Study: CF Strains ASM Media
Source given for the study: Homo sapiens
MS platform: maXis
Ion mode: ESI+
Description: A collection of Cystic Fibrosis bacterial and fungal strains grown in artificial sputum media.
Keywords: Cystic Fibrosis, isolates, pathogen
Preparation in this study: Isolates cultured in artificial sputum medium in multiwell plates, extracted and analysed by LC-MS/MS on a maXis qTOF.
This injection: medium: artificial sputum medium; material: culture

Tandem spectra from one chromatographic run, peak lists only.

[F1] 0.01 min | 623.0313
623.0345 <80.4%>
559.0226 <16.0%>
558.0077 <25.7%>
540.0074 <100.0%>
477.9855 <38.5%>
475.9969 <20.2%>
455.9967 <24.0%>
415.9742 <19.5%>
413.9760 <14.0%>
393.9684 <15.9%>
391.9730 <13.1%>
373.9679 <20.0%>
351.9605 <15.0%>
331.9579 <14.8%>
311.9460 <13.6%>
309.9515 <13.3%>
293.9326 <13.1%>
267.0019 <12.4%>

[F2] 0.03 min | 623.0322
623.0332 <100.0%>
560.0146 <13.1%>
558.0206 <16.3%>
541.0131 <17.9%>
540.0056 <73.9%>
477.9870 <48.3%>
475.9885 <27.9%>
456.1064 <11.4%>
455.9814 <31.4%>
411.9781 <12.6%>
393.9701 <16.0%>
354.9370 <13.7%>
352.9512 <14.6%>
351.9587 <23.8%>
349.9662 <12.4%>
331.9546 <14.2%>
291.9445 <11.4%>
289.9427 <11.5%>

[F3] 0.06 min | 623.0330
623.0366 <100.0%>
558.0123 <27.5%>
541.0148 <36.4%>
540.0055 <77.7%>
477.9885 <25.3%>
477.9447 <12.3%>
477.0114 <17.8%>
475.9994 <21.1%>
455.9825 <18.3%>
448.9430 <11.4%>
415.9708 <25.5%>
393.9753 <17.8%>
373.9640 <11.4%>
351.9568 <19.8%>
287.9514 <11.7%>
270.9318 <10.9%>
212.9844 <10.9%>
194.9613 <12.1%>

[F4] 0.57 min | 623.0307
623.0289 <100.0%>
558.0192 <66.3%>
541.0218 <12.4%>
540.0073 <76.1%>
496.0031 <12.7%>
493.9871 <11.4%>
478.0666 <10.9%>
477.9850 <39.2%>
475.9969 <33.2%>
455.9861 <28.3%>
393.9706 <21.0%>
351.9554 <24.1%>
350.7959 <12.8%>
331.9583 <16.7%>
329.9576 <10.8%>
289.9349 <11.1%>
228.9651 <10.8%>
131.9587 <11.4%>

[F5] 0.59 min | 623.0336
623.0342 <86.5%>
558.0156 <20.2%>
540.0051 <100.0%>
494.0295 <17.7%>
477.9897 <41.8%>
475.9963 <13.5%>
458.0062 <12.3%>
456.0513 <12.7%>
455.9898 <20.2%>
415.9658 <31.6%>
414.9772 <16.2%>
413.9751 <15.2%>
398.9616 <15.4%>
395.9616 <12.3%>
393.9700 <25.6%>
289.9479 <13.3%>
185.9530 <13.1%>
125.9926 <18.5%>

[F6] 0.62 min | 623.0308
623.0352 <100.0%>
620.8737 <12.3%>
558.0237 <34.4%>
541.0089 <18.2%>
540.0068 <82.7%>
538.0168 <15.7%>
478.9647 <13.1%>
477.9926 <38.1%>
475.9931 <43.0%>
457.9811 <18.0%>
455.9889 <30.7%>
415.9603 <21.9%>
413.9785 <25.7%>
393.9648 <19.0%>
331.9541 <13.6%>
244.9481 <12.3%>
243.9380 <12.2%>
227.9557 <12.7%>

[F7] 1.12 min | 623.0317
623.0318 <60.9%>
558.0157 <11.8%>
540.0084 <100.0%>
478.9821 <20.0%>
477.9901 <39.0%>
475.9939 <30.4%>
457.9738 <21.7%>
456.9894 <18.6%>
455.9950 <20.8%>
416.9565 <16.1%>
415.9753 <20.5%>
395.9684 <15.9%>
393.9712 <30.9%>
351.9592 <15.6%>
327.6569 <13.0%>
289.9374 <15.2%>
269.9788 <14.7%>
268.9911 <12.6%>

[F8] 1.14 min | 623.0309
623.0352 <100.0%>
602.0266 <13.2%>
558.0146 <22.4%>
541.0136 <20.1%>
540.0073 <74.2%>
478.9765 <19.7%>
477.9882 <57.3%>
475.9924 <23.8%>
455.9816 <22.0%>
415.9731 <15.6%>
413.9810 <20.5%>
411.9923 <13.8%>
395.9554 <14.6%>
393.9743 <27.6%>
331.9510 <21.3%>
274.9289 <26.8%>
144.0212 <13.2%>
125.9904 <23.6%>

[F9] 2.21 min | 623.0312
623.0312 <88.6%>
558.0137 <39.7%>
554.9918 <18.9%>
541.0051 <26.3%>
540.0058 <100.0%>
477.9894 <47.5%>
475.9963 <18.9%>
455.9836 <23.2%>
414.9618 <29.3%>
413.9842 <21.2%>
402.9460 <18.7%>
395.9626 <28.5%>
393.9794 <28.8%>
354.9361 <21.5%>
351.9616 <28.3%>
331.9519 <26.5%>
294.8365 <22.5%>
269.9388 <23.7%>

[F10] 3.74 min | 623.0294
623.0286 <90.5%>
621.3310 <19.3%>
558.0172 <36.0%>
540.0050 <100.0%>
478.9909 <22.1%>
477.9891 <23.1%>
475.9916 <18.7%>
415.9686 <25.4%>
413.9712 <22.3%>
405.2081 <29.2%>
351.9578 <18.7%>
331.9573 <24.7%>
320.1255 <29.2%>
316.1897 <22.7%>
286.1344 <16.7%>
269.9363 <18.7%>
120.0819 <17.5%>
86.1041 <16.7%>

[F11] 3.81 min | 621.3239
558.0173 <40.5%>
540.0078 <51.5%>
477.9848 <56.5%>
475.9980 <30.6%>
455.9866 <43.2%>
415.9698 <40.5%>
413.9779 <47.5%>
405.2135 <100.0%>
393.9706 <30.6%>
387.1988 <44.5%>
371.9741 <32.9%>
369.1883 <29.9%>
331.9550 <39.9%>
321.1243 <29.9%>
320.1307 <56.2%>
289.9493 <30.2%>
258.1426 <76.4%>
120.0830 <42.8%>

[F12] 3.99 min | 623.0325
623.0317 <72.7%>
558.1149 <13.0%>
558.0189 <56.4%>
540.0058 <100.0%>
477.9911 <43.8%>
475.9967 <33.0%>
470.2194 <13.9%>
455.9896 <25.5%>
415.9730 <21.0%>
413.9683 <17.7%>
393.9737 <25.5%>
353.9561 <14.1%>
339.2249 <13.6%>
327.9485 <13.9%>
291.9372 <19.3%>
192.1021 <12.8%>
188.9577 <14.5%>
75.0018 <13.7%>

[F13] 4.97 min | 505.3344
505.3359 <100.0%>
449.2172 <9.0%>
424.0402 <9.4%>
395.0011 <10.0%>
360.8638 <10.8%>
341.1865 <12.1%>
332.2101 <10.0%>
306.1104 <11.0%>
181.9522 <11.9%>
176.0667 <15.5%>
167.0202 <11.5%>
165.0760 <9.2%>
164.9356 <13.3%>
142.9450 <9.6%>
120.9217 <12.3%>
118.0903 <10.0%>
100.0229 <9.0%>
63.9143 <12.7%>

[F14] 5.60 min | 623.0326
623.0331 <55.0%>
621.4173 <100.0%>
620.9673 <17.2%>
559.0332 <13.9%>
558.0174 <49.8%>
549.3162 <12.6%>
541.0143 <25.2%>
540.0070 <72.8%>
477.9892 <35.3%>
475.9936 <33.7%>
455.9880 <26.9%>
414.9770 <12.8%>
409.1711 <14.3%>
393.9802 <17.4%>
371.1809 <12.4%>
331.9513 <13.2%>
331.2143 <12.0%>
150.8856 <12.2%>

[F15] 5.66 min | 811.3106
736.9846 <2.0%>
428.1379 <2.2%>
427.1360 <11.2%>
426.2685 <2.2%>
426.1406 <21.5%>
425.1363 <100.0%>
411.1644 <2.8%>
409.1580 <6.6%>
239.0847 <2.2%>

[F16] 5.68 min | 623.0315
623.0308 <71.9%>
621.4164 <44.4%>
558.0217 <36.4%>
540.0040 <62.1%>
533.0200 <17.5%>
483.0848 <27.5%>
477.9819 <41.1%>
475.9983 <42.9%>
455.9867 <28.7%>
410.1578 <21.0%>
409.1612 <100.0%>
407.8206 <18.3%>
393.9664 <25.7%>
341.1606 <17.2%>
289.9445 <30.5%>
202.1089 <18.6%>
138.9074 <17.2%>
120.0053 <17.5%>

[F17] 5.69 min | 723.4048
633.0526 <6.7%>
593.0679 <7.1%>
579.6816 <6.4%>
536.9333 <6.3%>
463.1422 <6.3%>
412.9669 <6.4%>
411.1694 <11.0%>
410.1661 <43.4%>
409.2105 <6.4%>
409.1627 <100.0%>
384.7333 <6.9%>
363.9135 <8.8%>
357.2287 <8.5%>
335.2202 <7.2%>
223.0630 <8.3%>
204.0635 <6.2%>
200.1018 <6.3%>
184.0852 <6.2%>

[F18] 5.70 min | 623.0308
623.0285 <77.8%>
621.4233 <25.8%>
619.3907 <23.5%>
558.0267 <21.3%>
540.0085 <100.0%>
477.9873 <52.1%>
477.2497 <18.8%>
476.9935 <17.5%>
475.9859 <26.9%>
462.5478 <17.5%>
457.9855 <23.0%>
410.1625 <28.0%>
409.1578 <46.5%>
272.7818 <17.2%>
269.9460 <37.1%>
269.8252 <17.2%>
206.9731 <17.7%>
125.9947 <17.2%>

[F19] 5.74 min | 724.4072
698.9417 <10.3%>
689.4359 <10.5%>
579.5329 <9.8%>
501.0988 <10.0%>
413.9569 <11.1%>
411.1790 <11.8%>
410.1621 <17.9%>
409.1620 <100.0%>
402.0840 <11.5%>
367.1665 <10.5%>
342.1339 <10.3%>
338.2622 <10.5%>
335.2127 <10.3%>
335.1472 <12.4%>
266.9138 <10.3%>
235.0964 <10.2%>
188.9547 <11.7%>
132.1094 <11.1%>

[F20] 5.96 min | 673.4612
365.1012 <5.0%>
360.2193 <20.6%>
359.2144 <90.8%>
357.2018 <6.7%>
342.2136 <21.6%>
341.2741 <6.9%>
341.2060 <100.0%>
340.1902 <5.6%>
337.2613 <8.4%>
337.1810 <5.4%>
326.1651 <5.7%>
321.2226 <5.4%>
317.2080 <8.2%>
289.0092 <5.5%>
281.1512 <5.1%>
226.1523 <5.3%>
214.8946 <5.5%>
117.0903 <6.9%>

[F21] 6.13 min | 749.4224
632.1427 <6.5%>
581.0560 <6.2%>
548.4266 <6.2%>
462.2742 <7.3%>
457.1130 <6.1%>
438.1993 <27.1%>
438.0840 <6.1%>
437.1948 <100.0%>
387.1662 <6.1%>
371.9971 <7.0%>
337.2249 <7.0%>
337.1946 <6.2%>
335.2203 <15.6%>
332.0541 <6.9%>
248.1440 <10.8%>
148.9603 <6.3%>
124.1186 <7.0%>
119.0870 <8.2%>

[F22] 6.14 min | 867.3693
750.8693 <3.5%>
749.0432 <3.9%>
612.7861 <3.2%>
552.1194 <3.0%>
455.1636 <3.1%>
454.1680 <21.0%>
453.2381 <3.4%>
453.1686 <100.0%>
437.1979 <11.0%>
433.8295 <3.5%>
407.2504 <3.2%>
405.3431 <3.8%>
358.0330 <3.1%>
355.1801 <2.9%>
286.2705 <3.2%>
254.8967 <3.2%>
164.9303 <2.9%>
147.0016 <3.5%>

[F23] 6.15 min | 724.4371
711.0493 <9.2%>
649.1378 <10.7%>
634.0880 <9.4%>
481.0698 <8.4%>
442.9777 <9.6%>
441.1930 <9.2%>
439.1938 <16.2%>
438.2411 <9.4%>
438.1984 <64.6%>
437.1931 <100.0%>
426.1380 <8.6%>
377.2679 <8.4%>
337.2831 <10.1%>
313.3655 <10.3%>
313.3148 <13.4%>
310.1365 <8.4%>
299.2246 <9.0%>
299.0527 <13.0%>

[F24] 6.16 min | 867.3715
513.8564 <9.9%>
511.1115 <8.3%>
471.1634 <9.7%>
455.1579 <8.4%>
454.1744 <43.1%>
454.0648 <7.9%>
453.1671 <100.0%>
438.1793 <7.3%>
437.1888 <16.7%>
400.9569 <9.2%>
370.2010 <11.9%>
369.1881 <9.7%>
336.2253 <8.3%>
309.1467 <8.6%>
282.1386 <7.5%>
187.0768 <10.8%>
123.1218 <12.2%>
119.0816 <7.9%>

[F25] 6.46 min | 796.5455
796.5453 <100.0%>
757.0601 <39.9%>
735.0224 <35.9%>
710.9761 <50.8%>
709.2916 <36.7%>
605.0955 <35.9%>
593.0248 <46.1%>
483.1918 <35.2%>
454.1008 <36.7%>
443.2880 <37.5%>
438.2050 <47.7%>
427.7857 <43.0%>
425.2814 <43.8%>
391.1349 <35.2%>
291.0023 <37.5%>
184.9785 <39.9%>
131.0038 <39.1%>
117.0880 <52.4%>

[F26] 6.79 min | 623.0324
623.0349 <51.4%>
621.4088 <26.7%>
621.3500 <27.6%>
620.9770 <24.1%>
558.0170 <100.0%>
541.0128 <29.5%>
540.0081 <69.5%>
494.0089 <22.5%>
479.0012 <24.8%>
477.9931 <46.0%>
475.9926 <32.1%>
415.9766 <32.7%>
413.9684 <28.6%>
352.9384 <25.7%>
314.1755 <21.6%>
311.9386 <23.5%>
275.9690 <21.6%>
125.9933 <27.0%>

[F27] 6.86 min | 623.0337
623.0349 <100.0%>
621.4150 <15.6%>
564.0524 <16.4%>
558.0131 <16.9%>
540.0007 <67.8%>
524.2670 <14.8%>
477.9835 <44.9%>
475.9929 <19.0%>
457.9806 <22.2%>
415.9668 <35.4%>
414.9797 <19.0%>
393.9720 <16.6%>
373.9581 <16.6%>
359.2191 <16.6%>
353.9640 <19.8%>
291.1853 <15.3%>
246.9150 <15.3%>
219.0232 <14.2%>

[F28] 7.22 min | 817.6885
815.5297 <9.5%>
756.5682 <8.6%>
682.9490 <9.1%>
677.6346 <11.1%>
637.9693 <7.4%>
630.5851 <7.4%>
547.4548 <8.0%>
517.3193 <9.5%>
516.2889 <9.9%>
450.2080 <8.8%>
376.9984 <9.5%>
365.2265 <8.6%>
349.2417 <9.3%>
343.1317 <7.8%>
257.9208 <8.2%>
206.0678 <13.2%>
184.0757 <100.0%>
122.8332 <12.1%>

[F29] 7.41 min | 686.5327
571.3270 <7.4%>
549.4979 <13.4%>
413.2215 <7.6%>
395.2792 <10.7%>
393.2586 <9.0%>
392.3058 <9.4%>
391.3047 <53.1%>
390.3709 <6.8%>
390.2972 <100.0%>
372.1696 <11.6%>
352.1600 <6.9%>
349.1893 <8.8%>
320.2334 <6.8%>
319.2205 <32.1%>
261.2256 <9.0%>
225.0716 <6.8%>
151.1127 <7.0%>
124.0854 <6.8%>

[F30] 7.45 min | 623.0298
623.0331 <100.0%>
621.4043 <26.9%>
559.0260 <24.7%>
558.0153 <26.5%>
541.0205 <25.8%>
540.0076 <74.6%>
529.3597 <24.0%>
477.9900 <24.0%>
457.9878 <25.8%>
455.9980 <36.4%>
396.9466 <27.2%>
395.9829 <30.4%>
321.2332 <32.9%>
319.2227 <68.2%>
250.1676 <25.4%>
192.1487 <23.7%>
153.8889 <21.9%>
109.1045 <26.9%>

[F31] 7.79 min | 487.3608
487.3583 <100.0%>
477.8228 <10.5%>
458.2013 <9.3%>
449.3472 <10.9%>
371.2534 <11.7%>
343.2154 <9.1%>
341.2337 <10.9%>
338.3134 <10.7%>
336.1706 <11.7%>
335.1472 <9.5%>
325.2897 <9.3%>
321.2332 <14.8%>
280.1521 <8.6%>
231.0662 <8.9%>
199.0262 <9.1%>
175.0866 <11.3%>
111.0797 <8.9%>
104.0302 <13.0%>

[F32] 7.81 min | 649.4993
647.3391 <10.8%>
439.1995 <8.2%>
413.2656 <6.8%>
351.2502 <13.2%>
325.2323 <6.4%>
323.2542 <9.0%>
322.2402 <24.3%>
321.8677 <6.4%>
321.2406 <100.0%>
321.1655 <8.4%>
319.2195 <25.0%>
283.2783 <6.8%>
258.7383 <7.1%>
208.2303 <6.4%>
193.1944 <6.5%>
184.0710 <9.4%>
128.9594 <7.0%>
108.9323 <7.9%>

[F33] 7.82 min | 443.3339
443.3333 <100.0%>
440.4044 <8.9%>
341.1862 <9.6%>
340.3230 <8.7%>
300.3123 <9.8%>
300.2779 <12.5%>
284.2678 <12.5%>
283.2661 <11.0%>
267.0406 <9.6%>
249.2317 <11.9%>
249.0497 <9.1%>
219.0466 <10.2%>
168.0054 <9.3%>
145.8663 <13.8%>
125.0994 <15.5%>
124.9393 <10.2%>
123.0380 <10.0%>
105.0729 <8.7%>

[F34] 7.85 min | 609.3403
609.3405 <100.0%>
607.3224 <6.5%>
585.2712 <6.9%>
488.1859 <7.3%>
477.2154 <7.9%>
425.2896 <8.0%>
365.2954 <8.3%>
361.8009 <6.3%>
359.2042 <6.3%>
322.2606 <8.0%>
313.0705 <6.0%>
307.2592 <6.0%>
303.1544 <7.2%>
291.2261 <8.3%>
264.1609 <6.3%>
254.9762 <8.2%>
157.0817 <8.9%>
89.0514 <7.6%>

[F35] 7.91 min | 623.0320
623.0325 <100.0%>
558.1292 <30.0%>
558.0173 <32.9%>
555.3150 <29.2%>
540.9932 <30.0%>
540.0034 <92.1%>
477.9954 <55.0%>
475.9979 <35.0%>
457.9850 <38.3%>
413.9813 <52.1%>
356.9623 <26.7%>
331.9468 <40.0%>
321.2376 <47.1%>
287.9517 <30.4%>
282.2692 <27.1%>
258.9817 <27.5%>
243.1222 <27.1%>
105.0730 <31.3%>

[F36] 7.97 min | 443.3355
443.3345 <100.0%>
441.2107 <7.4%>
399.2281 <7.6%>
370.4427 <11.7%>
369.3340 <8.2%>
340.3281 <10.4%>
315.2340 <7.4%>
283.2675 <13.3%>
283.1351 <7.6%>
263.1154 <7.7%>
260.9370 <8.6%>
220.8601 <7.7%>
215.0583 <7.7%>
182.9527 <9.2%>
160.1259 <9.9%>
158.0600 <7.6%>
146.9754 <8.7%>
107.0877 <10.4%>

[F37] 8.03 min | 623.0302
623.0299 <100.0%>
558.0106 <58.5%>
540.0045 <90.3%>
537.8643 <33.8%>
478.9979 <46.4%>
415.9698 <32.4%>
401.2756 <38.2%>
377.3107 <28.0%>
351.9630 <35.3%>
283.2517 <28.0%>
269.2118 <28.5%>
268.2016 <29.5%>
266.1556 <28.0%>
264.2701 <45.4%>
261.8107 <40.1%>
252.2786 <28.0%>
125.9948 <32.9%>
105.0037 <35.7%>

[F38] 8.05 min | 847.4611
496.8496 <6.3%>
465.3480 <5.6%>
386.3765 <5.7%>
380.6890 <5.6%>
379.3098 <8.0%>
379.2630 <10.8%>
378.2692 <28.8%>
377.2669 <100.0%>
377.1716 <5.4%>
352.2754 <6.8%>
324.2689 <6.5%>
310.9073 <6.2%>
204.0607 <6.6%>
185.0757 <5.6%>
184.1142 <6.0%>
184.0707 <15.2%>
117.0965 <5.8%>
115.0768 <5.4%>

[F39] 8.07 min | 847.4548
668.6045 <9.0%>
662.6163 <10.1%>
661.5955 <8.8%>
610.6431 <9.7%>
494.3495 <8.8%>
437.9260 <10.8%>
397.3714 <15.6%>
396.2899 <8.8%>
383.1209 <8.4%>
380.9955 <8.6%>
378.3076 <11.0%>
378.2725 <32.3%>
377.2668 <100.0%>
224.0469 <11.0%>
184.0740 <35.6%>
142.9521 <8.3%>
124.0832 <10.8%>
83.0827 <12.5%>

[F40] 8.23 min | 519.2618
519.2590 <100.0%>
478.3268 <11.8%>
432.2327 <11.2%>
394.9688 <9.2%>
377.2137 <10.6%>
363.1802 <10.0%>
340.1109 <8.8%>
307.1160 <8.4%>
281.2277 <8.6%>
273.7707 <9.0%>
251.0464 <15.1%>
249.9350 <8.6%>
239.1644 <10.2%>
238.1510 <9.0%>
199.1327 <8.2%>
174.9945 <8.4%>
164.9353 <9.0%>
162.0733 <14.3%>

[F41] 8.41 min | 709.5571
381.2657 <6.1%>
380.2856 <21.6%>
379.2810 <80.7%>
378.9727 <6.3%>
378.3292 <26.9%>
378.2945 <8.9%>
354.3378 <7.0%>
354.3072 <6.0%>
354.2691 <37.3%>
353.2668 <100.0%>
333.9921 <11.0%>
332.1844 <6.8%>
325.2002 <6.4%>
267.2648 <7.0%>
244.2607 <6.1%>
185.0775 <7.3%>
184.0712 <21.9%>
124.9993 <7.4%>

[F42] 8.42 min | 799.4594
796.6539 <12.2%>
688.4187 <9.5%>
662.6594 <9.1%>
661.6194 <10.8%>
467.3440 <9.6%>
443.3043 <9.5%>
365.3026 <11.0%>
356.2712 <9.1%>
354.2668 <22.1%>
353.2650 <100.0%>
263.2309 <8.6%>
239.1769 <9.1%>
192.0110 <10.1%>
185.0734 <16.4%>
184.0729 <85.4%>
142.9533 <9.0%>
140.9048 <10.1%>
125.0015 <9.5%>

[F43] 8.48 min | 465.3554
465.3545 <100.0%>
404.3157 <8.0%>
368.3563 <20.1%>
368.3219 <8.9%>
353.2253 <22.7%>
347.3420 <9.4%>
345.1818 <8.5%>
311.2932 <10.4%>
286.0623 <8.0%>
270.2434 <8.0%>
195.1641 <14.3%>
179.1742 <8.0%>
133.0800 <11.4%>
131.0834 <8.5%>
130.0658 <8.2%>
109.1005 <9.4%>
103.0957 <10.1%>
102.0888 <11.8%>

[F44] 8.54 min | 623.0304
623.0283 <100.0%>
621.2154 <17.3%>
558.0107 <29.6%>
541.0163 <19.1%>
540.0062 <57.5%>
519.9990 <20.6%>
477.9868 <30.7%>
475.9898 <17.3%>
457.9860 <27.8%>
455.9821 <28.1%>
413.9762 <17.0%>
341.0579 <27.8%>
339.1663 <17.8%>
331.9510 <18.3%>
282.2773 <27.1%>
265.2734 <17.3%>
264.2685 <24.5%>
253.1543 <17.0%>

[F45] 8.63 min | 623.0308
623.0319 <100.0%>
619.3203 <26.6%>
558.0267 <22.8%>
540.9996 <46.4%>
540.0057 <64.7%>
475.9911 <29.1%>
415.9738 <47.8%>
406.3126 <22.1%>
353.9539 <24.9%>
341.0632 <56.1%>
331.9471 <22.1%>
292.9211 <23.9%>
264.2710 <41.5%>
253.2680 <24.9%>
176.1378 <22.1%>
126.0573 <22.8%>
125.9925 <30.5%>
115.0918 <29.4%>

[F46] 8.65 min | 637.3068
637.3027 <16.7%>
582.2438 <35.4%>
581.2422 <100.0%>
545.3032 <13.0%>
526.1856 <16.7%>
525.1781 <22.8%>
469.1186 <15.2%>
394.0808 <16.1%>
393.1320 <12.5%>
393.0821 <26.1%>
355.0307 <14.2%>
283.1147 <12.3%>
264.2661 <17.3%>
252.2625 <14.8%>
189.1627 <14.8%>
147.1151 <25.1%>
109.0320 <13.0%>
83.0490 <23.2%>

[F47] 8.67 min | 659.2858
659.2866 <100.0%>
657.4089 <7.9%>
639.3645 <7.3%>
583.2567 <8.1%>
582.2684 <7.4%>
582.2252 <8.2%>
528.1985 <6.5%>
461.3254 <6.6%>
383.1788 <9.0%>
365.2188 <8.2%>
360.2894 <6.9%>
337.2064 <7.8%>
333.0942 <7.3%>
299.1282 <11.9%>
284.8428 <8.5%>
198.0766 <9.1%>
184.0709 <6.9%>
139.1159 <7.0%>

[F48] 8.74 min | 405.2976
405.3009 <52.8%>
403.3270 <49.6%>
339.2759 <38.2%>
264.2687 <39.0%>
220.8213 <39.8%>
215.1804 <38.2%>
211.1261 <65.0%>
197.1351 <60.2%>
195.1251 <39.0%>
184.0770 <100.0%>
182.0850 <45.5%>
171.1219 <49.6%>
149.0210 <43.1%>
143.0869 <49.6%>
125.0394 <37.4%>
121.0628 <52.8%>
105.0689 <39.8%>
104.0708 <61.8%>

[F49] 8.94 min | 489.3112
489.3095 <100.0%>
487.3642 <11.2%>
487.3072 <8.9%>
486.2853 <11.4%>
457.7163 <7.7%>
423.3481 <7.7%>
423.0823 <10.4%>
363.1855 <6.9%>
359.1359 <8.9%>
302.2201 <7.9%>
268.1233 <13.7%>
267.0220 <7.9%>
245.1188 <11.0%>
234.9867 <13.7%>
201.0589 <10.4%>
162.1012 <8.1%>
155.0006 <8.7%>
150.0661 <7.5%>

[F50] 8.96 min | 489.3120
489.3098 <100.0%>
486.6670 <9.0%>
447.2935 <8.1%>
402.3234 <9.5%>
389.3518 <8.4%>
363.1698 <14.1%>
362.9698 <7.9%>
347.0936 <10.2%>
338.2551 <13.0%>
301.1017 <11.1%>
284.2964 <9.1%>
279.1317 <9.1%>
210.0558 <7.9%>
188.1141 <8.3%>
185.0919 <7.9%>
153.0518 <10.7%>
123.1196 <12.1%>
91.0546 <9.7%>

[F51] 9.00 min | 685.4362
685.4325 <100.0%>
683.4080 <10.0%>
683.3213 <8.2%>
682.5381 <7.9%>
518.6580 <8.5%>
497.2773 <8.8%>
488.2384 <7.2%>
399.7798 <7.6%>
353.2650 <10.3%>
341.3185 <9.3%>
317.1990 <8.8%>
301.2054 <7.4%>
251.2443 <8.5%>
233.1743 <10.3%>
187.1503 <8.3%>
184.0729 <11.3%>
154.0642 <7.4%>
89.0607 <8.5%>

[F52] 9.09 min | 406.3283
360.3204 <100.0%>
293.1320 <83.3%>
267.0341 <65.5%>
261.1452 <71.4%>
197.1909 <75.0%>
184.0778 <85.7%>
182.0834 <64.3%>
178.1379 <72.6%>
158.9857 <61.9%>
150.0954 <71.4%>
145.0990 <75.0%>
136.1172 <77.4%>
132.0158 <67.9%>
123.0821 <75.0%>
116.9954 <66.7%>
109.1004 <71.4%>
103.0553 <84.5%>
95.0872 <70.2%>

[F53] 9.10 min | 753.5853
573.4827 <13.0%>
470.2793 <9.9%>
456.1486 <9.9%>
396.2766 <58.8%>
395.8861 <9.8%>
395.2771 <100.0%>
392.2558 <9.9%>
388.2268 <11.0%>
383.2264 <10.5%>
364.9114 <10.5%>
361.2714 <9.8%>
359.1737 <10.6%>
334.3073 <12.0%>
281.2112 <12.7%>
243.1963 <11.0%>
184.0760 <28.3%>
146.9831 <29.0%>
101.1112 <13.4%>

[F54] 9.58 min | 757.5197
755.0698 <15.3%>
754.5204 <10.6%>
698.4877 <9.1%>
360.2520 <10.1%>
291.2198 <13.4%>
280.9280 <8.7%>
274.1986 <11.6%>
244.1618 <10.1%>
233.1691 <12.7%>
219.1172 <8.7%>
215.1496 <9.9%>
198.0572 <10.6%>
186.1277 <18.5%>
184.0749 <100.0%>
177.1206 <8.8%>
117.0934 <28.4%>
66.0243 <9.8%>
65.9275 <8.7%>

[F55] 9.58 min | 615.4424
615.4439 <100.0%>
613.6429 <8.7%>
611.8961 <13.9%>
553.3769 <13.7%>
540.3288 <10.9%>
449.2084 <11.8%>
443.1913 <11.8%>
423.3075 <10.5%>
401.3512 <10.2%>
344.7718 <10.0%>
331.2323 <8.5%>
315.1735 <9.4%>
285.1887 <9.6%>
283.2684 <13.7%>
251.1214 <8.9%>
217.0711 <10.2%>
190.9026 <10.5%>
123.0777 <14.4%>

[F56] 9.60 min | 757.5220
757.5273 <21.6%>
603.5370 <5.8%>
488.3353 <6.4%>
369.2458 <6.5%>
291.2180 <6.3%>
273.1827 <6.3%>
248.1661 <8.0%>
244.1638 <7.1%>
233.1777 <8.2%>
215.1487 <6.5%>
186.1243 <6.9%>
185.0759 <9.3%>
184.1044 <11.1%>
184.0730 <100.0%>
175.1307 <12.4%>
157.1008 <7.3%>
127.0614 <6.1%>
117.0936 <21.3%>

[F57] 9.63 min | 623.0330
623.0327 <86.5%>
619.4333 <23.2%>
604.6033 <18.7%>
586.6138 <14.0%>
558.0170 <20.8%>
541.0057 <14.7%>
540.0076 <62.5%>
477.9943 <30.9%>
475.9841 <15.6%>
455.9924 <21.1%>
413.9787 <17.2%>
393.9739 <28.3%>
351.9637 <16.4%>
331.9578 <12.4%>
282.2827 <15.5%>
265.2697 <19.7%>
264.2696 <100.0%>
163.0240 <11.9%>

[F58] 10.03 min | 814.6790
811.5111 <6.3%>
675.6279 <14.9%>
635.6324 <9.9%>
634.6017 <11.4%>
616.6038 <11.6%>
576.5077 <6.0%>
551.5074 <6.9%>
370.3722 <7.0%>
343.2607 <6.4%>
272.2473 <6.1%>
264.2691 <26.5%>
252.2767 <13.4%>
185.0746 <9.8%>
184.0747 <100.0%>
175.1370 <7.0%>
157.9700 <6.8%>
157.1216 <6.4%>
121.0989 <6.1%>

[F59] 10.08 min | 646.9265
644.5931 <20.3%>
643.5319 <16.1%>
632.6271 <34.5%>
631.6219 <18.6%>
630.6103 <29.0%>
600.6147 <16.1%>
549.5352 <16.8%>
393.3157 <14.8%>
283.2863 <17.0%>
282.2778 <34.1%>
265.2634 <18.6%>
264.2677 <100.0%>
264.2253 <16.1%>
215.1677 <14.2%>
175.1236 <19.5%>
165.0938 <14.6%>
122.0566 <16.8%>
97.1021 <13.7%>

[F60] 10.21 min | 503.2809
503.2852 <100.0%>
501.5086 <10.9%>
501.3409 <12.8%>
500.4257 <12.1%>
457.2782 <10.9%>
437.1235 <10.4%>
433.4159 <15.0%>
430.3630 <10.1%>
377.3068 <13.3%>
355.2665 <10.4%>
353.2238 <11.6%>
349.2079 <11.8%>
224.9463 <13.8%>
205.1127 <15.7%>
200.0681 <15.7%>
161.1360 <16.9%>
121.0988 <10.6%>
92.0760 <15.0%>
